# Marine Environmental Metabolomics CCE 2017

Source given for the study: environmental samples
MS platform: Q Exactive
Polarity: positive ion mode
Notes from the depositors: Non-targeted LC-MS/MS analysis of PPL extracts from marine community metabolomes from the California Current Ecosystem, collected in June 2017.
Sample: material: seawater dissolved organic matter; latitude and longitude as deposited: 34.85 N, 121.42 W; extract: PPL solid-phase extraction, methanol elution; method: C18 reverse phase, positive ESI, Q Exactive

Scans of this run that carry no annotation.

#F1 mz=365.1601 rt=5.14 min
107.0857|21;157.1015|23;159.1169|21;171.1170|30;173.0964|23;185.1325|25;199.1120|26;201.1279|21;
203.1068|23;213.1278|26;217.1221|21;227.1071|24;231.1378|20;241.1227|33;255.1381|44;257.1536|28;
259.1330|32;273.1125|24;273.1487|38;283.1328|44;287.1285|23;301.1434|81;319.1542|52;329.1384|54;
329.1751|24;347.1123|26;347.1504|78;365.1596|100

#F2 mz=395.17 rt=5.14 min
171.1170|31;173.0965|33;187.1121|28;199.1119|31;203.1070|31;215.1074|33;225.1278|32;229.1229|29;
243.1384|37;257.1159|33;267.1377|33;271.1328|43;285.1482|55;289.1433|27;295.1326|28;303.1227|32;
303.1590|43;313.1432|84;317.1389|41;331.1170|40;331.1543|95;341.1385|43;349.1310|28;349.1648|43;
359.1498|80;377.1218|34;377.1613|96;395.1703|100

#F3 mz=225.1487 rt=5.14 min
81.0700|4;85.0285|100;95.0855|2;99.0441|5;107.0856|8;109.0648|3;109.1012|2;121.1012|8;
123.0809|2;123.1168|60;125.0961|7;139.1118|5;149.0962|5;151.0754|10;167.1068|7;183.1380|3;
207.1381|82;225.1487|22

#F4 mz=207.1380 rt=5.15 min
81.0701|3;85.0286|100;123.1169|42;151.0755|5;189.1275|4;207.1382|39

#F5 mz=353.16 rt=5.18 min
145.1015|30;157.1015|28;159.1169|31;161.0962|27;171.1168|31;173.0963|30;173.1329|26;177.0913|25;
187.1119|28;201.1276|33;215.1076|28;229.1226|43;243.1382|61;245.1535|25;247.1328|36;261.1121|27;
261.1489|35;271.1329|62;275.1280|30;289.1073|32;289.1433|95;299.1278|31;307.1172|26;307.1537|55;
317.1385|70;335.1122|33;335.1492|100;353.1601|84

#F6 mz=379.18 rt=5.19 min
157.1013|22;173.0964|23;183.1171|25;197.1328|22;199.1120|23;213.1272|23;215.1073|22;227.1078|27;
241.1225|34;255.1383|26;259.1329|23;269.1175|32;269.1534|35;273.1484|25;287.1283|41;287.1638|24;
297.1124|24;297.1484|44;301.1436|22;315.1222|59;315.1588|67;333.1335|39;333.1707|35;343.1174|31;
343.1552|55;361.1283|61;361.1665|70;379.1759|100

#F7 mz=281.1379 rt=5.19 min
105.0699|19;107.0855|15;109.1013|23;111.0806|57;113.0234|32;119.0857|13;127.1120|34;133.1013|18;
137.0234|20;143.0856|13;147.1171|14;149.0963|13;151.0755|13;157.1016|19;161.0963|18;175.1120|28;
179.0702|13;179.1066|14;189.0917|14;189.1274|21;203.1068|47;205.0862|15;217.1228|48;221.1175|66;
235.1330|38;245.1171|27;263.1278|100;281.1374|84

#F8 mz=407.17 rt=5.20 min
171.1169|18;211.1120|15;215.1071|18;225.1283|15;227.1071|19;237.1288|17;241.1228|22;255.1381|19;
269.1182|20;269.1529|22;279.1376|17;283.1329|25;287.1274|16;297.1486|33;299.1643|16;301.1428|20;
315.1584|25;325.1440|37;329.1388|18;343.1550|47;353.1365|17;361.1255|16;361.1662|34;371.1486|42;
371.1873|16;389.1597|52;389.1990|16;407.1704|100

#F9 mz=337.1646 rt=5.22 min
145.1013|27;157.1014|30;159.1169|26;161.0964|24;171.1170|29;185.1327|28;189.0909|26;199.1119|27;
203.1064|26;213.1276|28;217.1225|29;227.1074|26;227.1432|24;229.1222|23;231.1018|30;231.1378|32;
245.1169|36;245.1544|29;255.1381|33;259.1326|26;273.1128|37;273.1485|57;291.1227|40;291.1593|33;
301.1437|45;319.1178|43;319.1541|80;337.1642|100

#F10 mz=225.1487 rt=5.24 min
83.0493|15;85.0286|54;95.0856|15;97.0649|15;99.0441|100;105.0699|13;107.0856|48;109.0649|35;
119.0856|18;121.1012|32;123.0805|60;123.1169|45;125.0962|13;137.0962|14;141.0910|19;147.1169|15;
149.0963|40;151.0755|22;161.0963|13;161.1328|16;165.0913|12;165.1274|20;167.1068|40;179.1070|23;
183.1381|44;189.1274|32;207.1382|93;225.1483|45

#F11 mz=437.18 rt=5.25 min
89.0598|84;107.0856|36;109.0646|38;133.0862|61;145.1019|37;147.0807|36;185.0963|38;253.1233|40;
267.1372|43;281.1532|46;285.1484|42;299.1282|36;309.1475|39;313.1434|45;327.1227|38;327.1594|75;
331.1530|43;337.1433|43;341.1403|41;345.1719|39;355.1548|75;373.1218|47;373.1676|91;383.1489|58;
391.1806|51;401.1607|88;419.1304|44;419.1734|100

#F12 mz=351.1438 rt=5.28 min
145.1013|16;157.1014|18;159.1169|17;171.1169|21;199.1118|20;213.1272|21;217.1228|19;227.1074|19;
231.1011|15;231.1378|18;241.1227|25;243.1386|15;245.1172|22;245.1538|15;259.1328|31;269.1174|23;
269.1534|19;273.1147|16;273.1450|15;287.1280|48;287.1640|26;291.1233|18;305.1383|35;315.1223|34;
315.1590|29;333.1334|48;333.1705|27;351.1430|100

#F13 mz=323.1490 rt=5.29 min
95.0492|34;105.0701|18;107.0856|17;109.1014|71;119.0857|25;145.1012|18;157.1014|18;159.1171|24;
161.0966|17;167.0705|21;171.1171|23;189.0909|18;189.1271|18;199.1117|20;203.1067|20;213.1277|25;
217.1225|27;231.1013|17;231.1381|24;241.1226|22;245.1161|19;259.1328|41;277.1437|31;287.1279|30;
287.1637|23;305.1385|50;305.1746|23;323.1479|100

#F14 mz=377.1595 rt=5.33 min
107.0859|11;119.0855|10;157.1016|10;171.1168|10;185.0964|10;197.1328|10;199.1122|10;211.1123|10;
215.1066|9;225.1282|15;239.1429|11;243.1387|10;253.1223|15;257.1170|10;267.1381|17;271.1332|11;
285.1487|20;295.1330|12;313.1430|34;313.1795|13;317.1394|11;331.1545|27;341.1391|20;341.1756|13;
359.1122|10;359.1499|34;359.1872|17;377.1620|100

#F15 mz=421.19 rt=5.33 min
93.0700|14;95.0493|14;119.0855|17;145.1010|14;157.1013|15;173.0964|14;189.0911|13;223.1139|14;
225.1274|17;269.1537|15;297.1484|13;311.1273|19;311.1642|25;315.1587|15;329.1382|16;329.1761|18;
339.1224|13;339.1601|27;357.1367|20;357.1715|31;367.1536|13;375.1395|21;375.1869|21;385.1197|18;
385.1681|26;403.1388|27;403.1831|32;421.1901|100

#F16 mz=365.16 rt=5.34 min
107.0859|20;119.0855|22;145.1015|23;157.1014|23;171.1170|25;173.0963|21;185.1323|25;187.1116|24;
199.1118|27;203.1068|22;213.1274|28;227.1069|23;227.1428|23;231.1381|21;241.1220|30;245.1169|24;
255.1379|43;257.1539|22;259.1329|30;273.1486|40;283.1328|42;287.1282|25;301.1432|73;319.1544|49;
329.1382|55;329.1752|27;347.1497|78;365.1592|100

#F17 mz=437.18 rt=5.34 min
107.0854|24;109.0651|23;133.1015|24;157.1012|24;171.1170|25;173.0962|26;177.0911|23;189.0907|23;
225.1281|25;267.1381|29;281.1536|22;283.1328|23;295.1327|22;309.1486|25;311.1642|23;313.1437|31;
327.1594|46;337.1438|30;341.1392|24;345.1708|28;355.1549|50;359.1476|25;373.1247|33;373.1666|57;
391.1796|32;401.1582|57;419.1748|62;437.1836|100

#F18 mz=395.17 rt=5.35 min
107.0858|28;119.0856|24;157.1012|31;163.0754|24;173.0962|24;182.0815|39;215.1069|27;225.1275|27;
229.1222|29;243.1377|34;257.1177|27;257.1537|29;267.1380|32;271.1332|42;285.1488|49;289.1434|29;
295.1330|25;303.1219|26;303.1587|32;313.1431|73;317.1388|26;331.1190|30;331.1541|91;341.1386|31;
349.1667|42;359.1497|79;377.1606|94;395.1703|100

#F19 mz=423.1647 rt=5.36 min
95.0493|36;107.0859|35;109.0648|41;189.0916|37;199.1118|35;215.1067|38;241.1224|42;253.1227|38;
267.1380|44;271.1329|43;285.1478|44;295.1324|41;299.1277|50;299.1638|35;313.1429|67;317.1384|36;
331.1546|43;341.1382|72;341.1760|66;345.1331|36;359.1492|100;359.1876|49;369.1295|36;377.1609|58;
387.1380|87;387.1813|55;405.1516|98;405.1951|40

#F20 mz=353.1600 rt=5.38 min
107.0856|25;109.0649|27;157.1012|28;159.1169|28;161.0962|30;171.1169|27;173.0961|28;173.1326|30;
175.1119|25;187.1116|32;201.1274|36;203.1068|25;217.1225|25;229.1229|41;243.1383|67;247.1325|42;
257.1173|24;261.1112|26;261.1487|40;271.1328|67;275.1280|33;289.1429|100;299.1274|34;307.1536|47;
317.1383|74;335.1119|27;335.1490|93;353.1590|99

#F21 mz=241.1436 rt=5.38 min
81.0701|45;93.0699|33;95.0857|46;107.0856|89;109.1013|32;113.0962|31;119.0856|57;121.1012|94;
123.0805|74;125.0961|73;127.0754|31;135.1170|31;137.0962|37;145.1012|40;147.0805|32;149.0964|34;
159.1170|60;163.1120|79;165.0912|79;167.0712|32;177.1276|64;181.0867|49;181.1223|71;183.1017|76;
195.1017|39;205.1226|84;223.1326|100;241.1421|68

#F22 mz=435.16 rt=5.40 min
95.0856|12;119.0856|17;123.0804|13;133.1014|14;135.0804|15;161.0958|15;173.0965|13;197.1326|13;
199.1125|13;227.1065|13;253.1219|12;279.1378|13;281.1522|12;325.1433|24;325.1808|13;329.1389|13;
343.1544|13;353.1394|20;353.1739|18;357.1709|12;371.1469|31;371.1909|17;389.1568|21;399.1391|19;
399.1852|17;417.1459|42;417.2050|26;435.1604|100

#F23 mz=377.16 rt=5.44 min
157.1014|11;171.1172|11;173.0960|10;183.1169|10;197.1321|10;201.0909|10;211.1122|12;213.1269|9;
225.1272|12;239.1432|12;243.1381|9;253.1229|12;257.1184|9;257.1525|10;267.1379|17;269.1534|10;
271.1333|12;285.1482|21;295.1327|14;313.1431|30;313.1792|12;317.1393|11;331.1541|26;341.1388|23;
341.1758|12;359.1501|43;359.1868|11;377.1589|100

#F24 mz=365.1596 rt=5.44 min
109.0650|17;133.1013|18;157.1017|19;159.1168|19;171.1170|23;173.0959|17;185.1329|19;187.1119|18;
199.1117|19;213.1280|20;217.1224|18;227.1426|18;241.1229|27;255.1378|30;257.1541|19;259.1328|26;
273.1486|32;283.1328|34;287.1281|23;301.1435|61;301.1796|19;305.1375|30;319.1544|44;329.1384|46;
329.1750|24;347.1495|70;347.1870|28;365.1589|100

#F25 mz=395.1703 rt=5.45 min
107.0857|24;119.0857|25;157.1011|26;161.0961|26;171.1173|30;173.0963|36;213.1276|24;215.1073|25;
225.1278|28;229.1226|27;243.1013|28;243.1380|37;257.1537|36;267.1380|36;269.1537|26;271.1328|43;
285.1480|63;289.1430|32;295.1326|26;303.1589|27;313.1431|72;317.1389|29;331.1539|98;341.1384|31;
349.1654|44;359.1491|85;377.1598|90;395.1696|100

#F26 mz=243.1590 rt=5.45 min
85.0285|2;93.0700|5;95.0856|15;97.0649|23;105.0700|3;107.0856|13;109.0648|2;109.1013|2;
111.0805|3;113.0961|41;119.0857|3;121.1012|12;123.0805|30;123.1168|4;125.0962|4;131.0857|2;
137.0962|5;139.1118|4;141.0911|11;147.1170|9;149.0962|18;155.1068|100;161.1325|3;165.1275|3;
167.1069|7;171.1169|2;189.1275|4;207.1382|14

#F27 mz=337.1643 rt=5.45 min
109.0651|20;119.0858|20;145.1014|22;157.1013|23;159.1171|21;171.1172|23;185.1324|26;187.1118|21;
203.1064|25;213.1268|19;217.1224|20;227.1434|23;229.1221|21;231.1010|22;231.1377|31;245.1165|25;
245.1539|32;255.1379|33;259.1328|24;273.1126|29;273.1483|60;277.1433|21;291.1229|29;291.1590|35;
301.1430|49;319.1179|36;319.1540|76;337.1638|100

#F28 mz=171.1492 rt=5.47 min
83.0857|13;89.0710|76;171.1492|100

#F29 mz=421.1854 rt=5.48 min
147.0802|22;157.1017|19;171.1166|21;173.0964|18;225.1285|18;241.1231|23;269.1541|20;283.1324|18;
293.1536|22;297.1480|29;311.1274|18;311.1637|39;315.1587|22;321.1484|19;329.1381|18;329.1750|24;
339.1216|20;339.1596|40;357.1331|26;357.1703|51;367.1551|21;375.1397|27;375.1850|28;385.1263|18;
385.1664|47;403.1371|27;403.1797|53;421.1882|100

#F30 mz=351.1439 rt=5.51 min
107.0855|19;143.1182|20;145.1013|22;157.1012|23;159.1171|21;171.1169|23;173.0964|20;199.1119|24;
213.1275|18;217.1228|25;227.1071|20;231.1378|25;241.1228|29;243.1376|20;245.1165|29;245.1536|18;
259.1330|38;269.1171|23;269.1535|23;287.1277|52;287.1636|39;305.1380|42;305.1745|18;315.1217|36;
315.1589|28;333.1332|54;333.1700|42;351.1429|100

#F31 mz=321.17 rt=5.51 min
107.0857|19;133.1012|23;143.0857|19;145.1011|22;157.1015|23;159.1173|32;161.0963|19;171.1171|29;
173.0965|28;173.1330|21;187.1120|28;201.0910|21;201.1275|25;211.1114|19;215.1068|27;215.1428|23;
229.1224|45;231.1381|19;243.1376|24;257.1178|37;257.1537|48;275.1288|40;275.1646|31;285.1124|21;
285.1483|32;303.1235|45;303.1594|59;321.1703|100

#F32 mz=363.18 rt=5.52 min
157.1013|24;171.1162|22;173.0959|20;183.1167|22;185.1321|19;197.1324|19;211.1123|20;225.1276|20;
229.1225|20;239.1431|20;243.1384|23;253.1228|21;253.1587|21;257.1158|21;257.1537|24;271.1331|35;
271.1690|24;281.1533|26;285.1483|23;299.1275|38;299.1638|51;317.1382|40;317.1754|38;327.1227|22;
327.1594|41;345.1339|52;345.1712|49;363.1813|100

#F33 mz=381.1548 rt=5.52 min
159.1170|29;161.0962|30;171.1162|29;183.1169|30;187.1120|35;211.1122|29;213.1273|31;215.1069|32;
225.1275|29;229.1230|40;243.1381|41;253.1226|34;257.1175|30;257.1528|30;271.1332|56;289.1437|53;
299.1277|65;299.1638|52;303.1224|30;317.1385|100;317.1751|37;327.1592|42;335.1490|56;345.1336|60;
345.1708|50;363.1436|96;363.1821|53;381.1533|93

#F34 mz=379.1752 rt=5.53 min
119.0858|18;157.1011|19;161.0963|18;171.1171|22;173.0967|19;187.1120|25;203.1062|18;227.1070|17;
227.1429|18;241.1229|20;255.1381|29;269.1176|23;269.1534|30;273.1489|20;287.1281|23;287.1642|24;
297.1485|43;301.1435|24;315.1223|33;315.1588|59;325.1439|17;333.1334|27;333.1707|30;343.1167|18;
343.1550|47;361.1279|32;361.1656|69;379.1752|100

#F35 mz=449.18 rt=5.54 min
95.0491|20;95.0855|19;105.0699|19;107.0856|20;109.0646|31;119.0857|20;121.1013|18;123.0805|21;
145.1018|23;157.1016|19;159.0802|18;173.0965|22;199.1118|18;253.1219|19;281.1545|17;293.1538|21;
297.1486|20;321.1484|17;339.1597|29;341.1747|17;367.1538|31;385.1658|43;395.1487|19;403.1753|26;
413.1542|36;431.1678|42;447.3495|30;449.1819|100

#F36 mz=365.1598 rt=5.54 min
109.0647|20;145.1011|19;157.1015|23;159.1174|18;161.0962|18;171.1170|27;199.1119|23;213.1275|25;
217.1226|21;227.1431|19;231.1378|22;241.1229|33;255.1377|36;257.1536|23;259.1326|26;273.1486|34;
283.1328|44;283.1687|19;287.1277|23;301.1434|65;301.1792|21;305.1384|24;319.1541|42;329.1383|50;
329.1750|26;347.1494|75;347.1865|25;365.1590|100

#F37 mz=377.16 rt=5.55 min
119.0857|12;145.1012|11;157.1012|17;171.1170|12;173.0966|12;183.1171|11;187.1122|10;197.1324|11;
211.1125|11;225.1284|11;229.1231|11;239.1430|13;243.1390|11;253.1228|11;267.1382|17;269.1536|11;
271.1329|17;285.1489|21;295.1329|16;313.1434|42;313.1801|16;315.1585|10;331.1546|33;341.1389|25;
341.1761|16;359.1499|43;359.1868|17;377.1592|100

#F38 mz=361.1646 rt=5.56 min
119.0855|10;145.1015|9;157.1013|12;171.1174|11;183.1174|10;199.1121|10;209.1328|10;215.1063|11;
223.1484|10;241.1234|10;251.1435|10;255.1382|15;269.1178|9;269.1536|18;279.1376|11;283.1333|13;
297.1124|9;297.1488|21;297.1848|9;299.1634|11;315.1226|11;315.1590|23;317.1734|14;325.1441|19;
343.1172|13;343.1547|42;343.1936|11;361.1646|100

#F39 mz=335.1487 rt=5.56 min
145.1015|15;157.1012|17;159.1168|14;171.1171|16;173.0964|17;183.1169|15;185.1324|14;187.1119|16;
189.0912|13;197.1330|14;201.1280|15;211.1120|14;215.1071|20;225.1277|23;227.1434|13;229.1223|25;
243.1383|35;253.1224|17;257.1167|13;271.1331|41;271.1692|18;275.1281|14;289.1435|39;299.1276|22;
299.1643|16;317.1385|52;317.1751|24;335.1481|100

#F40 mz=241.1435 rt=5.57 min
79.0544|7;81.0701|9;83.0493|7;93.0699|9;95.0856|18;99.0442|14;105.0700|8;107.0856|100;
109.1013|7;119.0856|38;121.1013|33;123.0805|39;125.0962|82;135.1168|16;137.0962|18;145.1013|21;
147.0806|23;149.0960|7;159.1170|44;163.1119|74;165.0912|35;177.1276|39;181.1224|45;187.1120|9;
195.1379|9;205.1226|75;223.1331|65;241.1435|40

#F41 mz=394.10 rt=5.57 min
86.0967|2;96.0808|100;232.1094|3;256.1421|2;267.1381|2;269.1542|3;302.1464|3;311.0277|13;
312.1658|3;313.1434|4;330.1399|3;330.1736|4;331.1560|4;341.1395|3;348.1517|3;348.1856|2;
358.1342|3;358.1715|2;359.1507|7;376.1430|3;376.1815|8;377.1606|7;394.1028|62

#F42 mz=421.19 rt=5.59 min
119.0856|17;123.0809|16;157.1012|16;159.0813|16;171.1172|16;187.1111|16;225.1285|16;227.1074|16;
241.1228|18;269.1533|20;283.1334|17;293.1530|16;297.1484|24;311.1277|17;311.1642|29;315.1589|18;
329.1384|18;329.1754|18;339.1596|35;357.1328|20;357.1709|35;361.1649|19;375.1380|18;375.1848|17;
385.1644|34;403.1367|21;403.1794|50;421.1867|100

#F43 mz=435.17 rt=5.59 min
95.0490|42;95.0855|37;107.0856|38;109.0648|38;119.0858|44;135.0804|36;137.0964|36;161.0963|37;
209.1328|37;225.1287|40;267.1381|44;283.1326|38;283.1674|40;297.1481|42;311.1638|36;325.1430|53;
325.1807|41;329.1378|37;343.1538|57;353.1378|46;353.1765|61;371.1455|63;371.1888|65;389.1561|51;
399.1418|40;399.1856|72;417.1461|100;417.1948|71

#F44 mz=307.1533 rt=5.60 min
107.0857|11;119.0856|14;123.0807|12;133.1013|11;145.1014|18;157.1012|11;159.0806|11;159.1169|14;
161.0962|11;171.1172|13;173.0963|14;173.1327|15;175.1121|10;187.1117|20;201.1274|18;215.1073|15;
215.1426|12;229.1222|12;243.1011|12;243.1384|25;247.1325|11;261.1116|11;261.1488|23;271.1331|18;
289.1095|14;289.1439|32;289.1801|12;307.1528|100

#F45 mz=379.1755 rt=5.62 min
119.0857|19;171.1172|19;173.0954|20;185.1329|20;207.1577|26;215.1072|19;217.1221|19;227.1433|18;
241.1230|25;255.1381|25;269.1210|21;269.1533|36;271.1685|20;273.1488|25;287.1284|24;287.1645|27;
297.1485|41;301.1438|23;315.1224|26;315.1591|63;319.1545|18;325.1437|21;333.1334|32;333.1703|36;
343.1551|63;361.1277|35;361.1659|79;379.1763|100

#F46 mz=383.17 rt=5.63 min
95.0493|32;107.0857|32;109.0651|30;121.1013|29;123.0807|31;133.1012|33;135.0804|31;157.1012|30;
159.1177|34;171.1167|32;185.1331|32;187.1122|29;203.1071|29;241.1227|32;245.1178|29;259.1333|43;
273.1486|58;283.1324|31;287.1281|31;301.1434|85;305.1389|33;319.1177|34;319.1546|100;329.1383|47;
337.1629|34;347.1499|75;365.1602|85;383.1670|33

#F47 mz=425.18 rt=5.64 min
83.0495|36;107.0854|37;109.0648|50;119.0853|40;123.0807|37;143.0861|37;145.1015|40;151.0754|37;
161.0965|48;163.0753|48;173.0957|41;177.0916|40;189.0912|43;203.1066|38;217.1237|40;243.1380|37;
255.1386|48;269.1542|37;297.1483|46;301.1435|44;315.1585|45;343.1548|88;347.1501|39;361.1651|100;
371.1496|54;389.1587|75;407.1726|95;425.1793|67

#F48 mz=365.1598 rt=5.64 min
83.0494|20;107.0856|22;109.0650|22;119.0859|21;135.0807|21;145.1014|21;157.1013|23;171.1171|21;
173.0963|21;199.1121|24;213.1275|28;227.1433|25;241.1228|26;255.1380|38;257.1541|24;259.1331|25;
273.1486|41;283.1329|38;287.1277|23;301.1434|77;301.1791|21;305.1378|20;319.1541|60;329.1383|50;
329.1755|32;347.1493|77;347.1866|31;365.1596|100

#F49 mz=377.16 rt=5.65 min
107.0859|10;119.0855|10;157.1021|12;171.1172|13;183.1166|11;185.0961|11;197.1328|12;225.1279|14;
239.1434|12;243.1386|13;253.1230|14;257.1538|12;267.1381|17;269.1546|10;271.1333|17;285.1483|17;
295.1328|16;299.1279|10;313.1435|32;313.1801|15;315.1581|10;317.1389|15;331.1545|30;341.1390|20;
341.1764|15;359.1497|43;359.1882|20;377.1589|100

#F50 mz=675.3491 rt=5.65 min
121.1012|1;135.0687|1;176.1073|31;177.1151|8;206.1179|7;216.1035|1;221.1161|1;234.1144|2;
447.3453|1;550.3668|1;601.3492|28;675.3508|100

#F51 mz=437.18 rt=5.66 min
93.0698|32;107.0857|28;109.0650|30;123.0804|25;135.0807|25;145.1013|27;157.1016|27;163.0759|29;
171.1173|26;173.0965|31;225.1280|26;241.1235|30;285.1475|34;309.1481|31;313.1435|31;327.1592|38;
345.1702|33;355.1538|63;355.1914|28;359.1494|29;373.1662|67;377.1600|27;383.1454|34;391.1793|42;
401.1562|52;401.2000|26;419.1707|81;437.1760|100
